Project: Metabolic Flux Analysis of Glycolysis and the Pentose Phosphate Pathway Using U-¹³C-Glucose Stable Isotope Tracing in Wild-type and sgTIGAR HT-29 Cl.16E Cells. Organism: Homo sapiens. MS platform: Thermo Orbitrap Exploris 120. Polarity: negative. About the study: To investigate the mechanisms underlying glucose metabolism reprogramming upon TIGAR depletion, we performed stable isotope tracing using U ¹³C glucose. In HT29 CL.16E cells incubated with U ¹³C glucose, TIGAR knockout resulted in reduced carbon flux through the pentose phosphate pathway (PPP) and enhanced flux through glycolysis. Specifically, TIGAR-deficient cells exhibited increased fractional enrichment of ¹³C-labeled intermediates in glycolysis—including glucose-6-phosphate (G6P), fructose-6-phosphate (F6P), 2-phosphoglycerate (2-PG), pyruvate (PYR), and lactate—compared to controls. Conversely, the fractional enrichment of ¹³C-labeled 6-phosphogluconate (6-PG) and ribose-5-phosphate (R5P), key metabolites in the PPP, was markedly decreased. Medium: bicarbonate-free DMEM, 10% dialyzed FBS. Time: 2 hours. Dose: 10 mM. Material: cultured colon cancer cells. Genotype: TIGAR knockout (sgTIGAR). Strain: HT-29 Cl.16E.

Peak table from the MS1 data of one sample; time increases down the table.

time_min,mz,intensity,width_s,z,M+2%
3.32,203.023,3.1e5,15,-,-
3.32,116.973,2.4e5,2,-,-
3.32,163.040,8.6e5,1,1,-
3.32,189.040,6.7e5,2,-,-
3.32,448.058,3.8e5,6,-,-
3.32,202.026,2.5e5,15,-,-
3.32,121.030,2.5e5,3,-,-
3.33,146.046,4.1e5,2,-,-
3.33,530.061,2.0e5,2,1,-
3.33,93.035,4.5e5,1,-,-
3.34,194.906,3.2e5,2,-,-
3.34,158.939,2.2e5,13,-,-
3.34,89.024,1.5e6,4,-,-
3.34,220.059,1.9e5,4,-,-
3.35,202.049,1.8e6,4,1,-
3.35,130.087,1.4e6,7,-,-
3.35,146.046,1.0e6,1,-,-
3.35,263.073,2.8e5,5,-,-
3.35,217.991,1.9e5,3,-,-
3.35,421.078,8.3e5,3,1,8
3.35,608.160,6.6e5,3,-,-
3.35,427.086,5.0e5,4,1,-
3.35,468.100,4.0e5,3,1,-
3.35,789.235,3.0e5,2,1,-
3.35,72.009,2.5e5,3,-,-
3.35,201.071,2.0e5,3,-,-
3.36,238.025,1.4e6,4,1,36
3.36,116.929,8.5e5,4,-,-
3.36,441.081,3.4e5,3,1,32
3.36,624.134,3.2e5,3,1,-
3.36,322.078,3.0e5,4,-,-
3.36,281.018,2.7e5,2,-,-
3.36,690.164,2.4e5,3,1,-
3.36,74.025,2.4e5,2,-,-
3.36,811.217,2.2e5,3,1,-
3.36,509.089,2.2e5,4,1,-
3.36,644.137,2.0e5,2,1,36
3.36,146.046,1.3e6,2,1,-
3.36,399.096,1.2e6,2,1,9
3.36,93.035,6.9e5,3,1,-
3.36,102.020,6.7e5,2,-,-
3.36,586.178,6.4e5,2,1,-
3.36,203.087,4.7e5,4,-,-
3.36,487.107,4.3e5,4,1,-
3.36,443.060,3.2e5,4,1,-
3.36,218.022,2.6e5,5,-,-
3.36,300.026,2.4e5,5,-,-
3.36,119.050,9.7e5,4,-,-
3.36,231.023,9.3e5,3,1,-
3.36,349.102,3.0e5,2,1,-
3.36,136.077,2.4e5,3,-,-
3.36,609.164,2.1e5,3,1,-
3.36,630.142,1.8e5,3,1,-
3.37,202.079,8.4e5,4,1,-
3.37,85.004,4.3e5,8,-,-
3.37,112.052,3.7e5,14,-,-
3.37,307.112,1.1e6,7,1,6
3.37,284.052,1.1e6,5,1,-
3.37,366.055,6.2e5,6,-,-
3.37,229.135,5.2e5,7,1,-
3.37,362.146,4.3e5,2,1,-
3.37,344.060,2.1e5,5,-,-
3.38,371.137,7.0e5,2,1,-
3.38,370.140,2.1e5,2,-,-
3.39,375.141,4.9e5,2,1,-
3.39,119.947,4.7e5,5,-,-
3.40,305.023,2.7e5,2,-,-
3.40,143.991,2.1e5,2,-,-
3.40,116.929,6.2e5,3,-,-
3.40,134.047,2.7e5,72,-,-
3.41,92.928,5.8e5,1,-,-
3.41,116.973,3.1e5,2,-,-
3.41,94.925,4.1e5,1,-,-
3.41,121.944,3.4e5,2,-,-
3.42,119.947,1.0e6,2,-,-
3.42,94.925,1.3e6,1,-,-
3.42,177.903,2.8e5,1,-,-
3.43,209.949,1.5e6,1,1,15
3.43,153.869,1.2e6,2,-,-
3.43,155.866,8.6e5,2,-,-
3.43,308.938,3.0e5,2,-,-
3.43,144.866,2.2e5,2,-,-
3.43,310.935,1.9e5,1,-,-
3.43,182.930,2.0e6,1,1,44
3.43,199.805,1.9e6,2,-,-
3.43,201.802,4.8e5,3,-,-
3.43,166.834,3.7e5,1,-,-
3.43,293.176,2.1e5,2,-,-
3.43,504.630,1.8e5,2,-,-
3.44,135.895,1.8e6,2,1,37
3.44,170.833,9.7e5,2,1,66
3.44,168.836,6.1e5,2,-,-
3.44,180.859,5.2e5,1,-,-
3.44,211.073,4.0e5,2,-,-
3.44,113.036,3.0e5,1,-,-
3.44,174.829,2.7e5,2,-,-
3.44,157.026,2.6e5,2,-,-
3.44,500.636,2.3e5,2,-,-
3.44,154.934,2.3e5,3,-,-
3.44,331.097,2.2e5,1,-,-
